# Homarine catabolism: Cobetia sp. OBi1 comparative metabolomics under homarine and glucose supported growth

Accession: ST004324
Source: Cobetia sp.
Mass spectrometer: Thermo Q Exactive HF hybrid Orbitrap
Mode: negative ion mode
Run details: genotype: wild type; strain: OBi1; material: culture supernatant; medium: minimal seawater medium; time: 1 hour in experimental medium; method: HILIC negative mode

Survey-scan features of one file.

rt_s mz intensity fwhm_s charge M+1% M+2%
412 157.051 2.3e5 8 - - -
412 147.067 1.8e5 7 - - -
412 186.078 1.8e5 6 - - -
412 114.935 1.7e5 9 - - -
412 162.067 1.6e5 9 - - -
412 146.072 1.4e5 9 - - -
412 149.046 1.0e5 12 - - -
412 202.073 9.4e4 19 - - -
412 161.083 8.8e4 27 - - -
412 200.094 7.2e4 15 - - -
413 150.067 2.0e5 22 - - -
413 337.332 8.3e4 16 - - -
413 200.083 6.2e4 10 - - -
413 227.612 5.8e4 6 - - -
414 190.002 1.2e5 23 - - -
415 157.012 9.1e4 22 - - -
415 119.034 7.6e4 9 - - -
415 61.027 7.0e4 49 - - -
415 117.928 6.5e4 9 - - -
415 158.016 5.0e4 17 - - -
416 189.983 9.9e4 15 - - -
416 135.035 6.3e4 22 - - -
416 129.055 5.5e4 17 - - -
417 119.061 1.0e5 11 - - -
417 161.046 6.5e4 29 - - -
417 139.937 6.0e4 30 - - -
418 448.181 1.1e5 12 - - -
418 222.765 8.3e4 16 - - -
418 238.128 5.1e4 9 - - -
419 100.003 6.1e4 27 - - -
419 130.040 3.1e5 7 - - -
419 183.067 1.2e5 10 - - -
419 210.079 1.1e5 12 - - -
419 133.040 7.6e4 13 - - -
419 173.046 7.2e4 19 - - -
420 61.017 9.7e4 7 - - -
420 265.158 4.9e4 13 - - -
421 63.991 3.7e5 6 - - -
421 102.055 2.1e5 199 - - -
421 408.840 9.7e4 16 - - -
